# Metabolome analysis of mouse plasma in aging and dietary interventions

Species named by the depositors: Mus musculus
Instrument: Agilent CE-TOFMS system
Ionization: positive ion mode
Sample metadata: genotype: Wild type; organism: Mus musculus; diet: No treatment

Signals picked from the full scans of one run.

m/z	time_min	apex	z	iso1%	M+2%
66.531	0.09	4.8e3	-	-	-
67.181	0.09	3.1e3	-	-	-
151.087	0.13	3.9e3	-	-	-
67.304	0.13	2.6e3	-	-	-
369.302	0.17	4.6e3	-	-	-
64.016	0.17	2.7e3	-	-	-
67.389	0.18	2.4e3	-	-	-
64.886	0.18	2.2e3	-	-	-
68.016	0.19	4.2e3	-	-	-
195.011	0.19	2.3e3	-	-	-
64.979	0.23	2.7e3	-	-	-
64.020	0.24	2.6e3	-	-	-
66.338	0.25	6.3e3	-	-	-
107.073	0.26	3.6e3	-	-	-
129.029	0.28	8.0e3	-	-	-
162.991	0.28	4.3e3	-	-	-
67.002	0.29	3.1e3	-	-	-
67.026	0.30	3.3e3	-	-	-
66.653	0.33	4.3e3	-	-	-
116.986	0.33	4.1e3	-	-	-
165.002	0.33	3.9e3	-	-	-
66.813	0.33	3.6e3	-	-	-
66.761	0.34	4.1e3	-	-	-
64.020	0.34	2.7e3	-	-	-
83.149	0.35	2.8e3	-	-	-
107.073	0.36	4.5e3	-	-	-
151.095	0.36	4.3e3	-	-	-
179.028	0.36	2.4e3	-	-	-
162.996	0.37	3.7e3	-	-	-
66.029	0.38	8.5e3	-	-	-
66.879	0.39	3.5e3	-	-	-
67.399	0.39	2.6e3	-	-	-
153.031	0.41	6.6e3	-	-	-
67.214	0.43	3.0e3	-	-	-
162.991	0.44	3.5e3	-	-	-
66.249	0.45	8.2e3	-	-	-
129.033	0.45	7.4e3	-	-	-
67.252	0.47	2.9e3	-	-	-
67.389	0.48	2.4e3	-	-	-
67.550	0.48	2.2e3	-	-	-
457.354	0.49	2.9e3	-	-	-
83.150	0.50	2.6e3	-	-	-
87.077	0.50	2.4e3	-	-	-
67.455	0.50	2.3e3	-	-	-
66.945	0.51	3.5e3	-	-	-
64.980	0.51	2.7e3	-	-	-
135.028	0.54	2.7e3	-	-	-
161.059	0.56	2.8e3	-	-	-
68.021	0.57	4.6e3	-	-	-
162.996	0.57	3.7e3	-	-	-
160.995	0.59	2.2e3	-	-	-
97.172	0.60	6.1e3	-	-	-
97.212	0.60	4.2e3	-	-	-
107.069	0.61	3.8e3	-	-	-
197.229	0.63	2.6e3	-	-	-
87.080	0.66	2.6e3	-	-	-
69.058	0.67	6.4e3	-	-	-
425.220	0.68	6.3e3	-	-	-
164.991	0.69	3.4e3	-	-	-
165.021	0.69	2.6e3	-	-	-
267.235	0.69	2.2e3	-	-	-
67.191	0.73	3.1e3	-	-	-
64.980	0.73	2.6e3	-	-	-
117.010	0.73	2.5e3	-	-	-
51.105	0.74	2.2e3	-	-	-
66.907	0.75	3.5e3	-	-	-
66.742	0.76	4.0e3	-	-	-
151.095	0.77	4.3e3	-	-	-
162.991	0.77	3.8e3	-	-	-
165.003	0.78	4.0e3	-	-	-
66.945	0.78	3.3e3	-	-	-
66.992	0.79	3.3e3	-	-	-
66.926	0.80	3.4e3	-	-	-
369.302	0.81	4.6e3	-	-	-
68.997	0.84	5.9e3	-	-	-
107.073	0.84	3.1e3	-	-	-
182.033	0.84	3.0e3	-	-	-
129.033	0.85	6.8e3	-	-	-
377.323	0.86	3.0e3	-	-	-
197.229	0.86	2.8e3	-	-	-
66.024	0.88	9.0e3	-	-	-
67.162	0.88	3.4e3	-	-	-
192.981	0.88	3.3e3	-	-	-
162.996	0.90	3.3e3	-	-	-
87.077	0.90	2.2e3	-	-	-
66.550	0.91	4.7e3	-	-	-
66.860	0.91	3.5e3	-	-	-
67.370	0.93	2.5e3	-	-	-
107.069	0.96	4.0e3	-	-	-
457.354	0.97	2.8e3	-	-	-
369.296	1.00	3.6e3	-	-	-
192.981	1.00	3.3e3	-	-	-
67.427	1.00	2.4e3	-	-	-
153.031	1.01	6.2e3	-	-	-
297.246	1.01	2.7e3	-	-	-
134.039	1.03	2.2e3	-	-	-
66.676	1.04	4.4e3	-	-	-
87.042	1.04	3.7e3	-	-	-
107.073	1.06	3.9e3	-	-	-
67.021	1.06	3.1e3	-	-	-
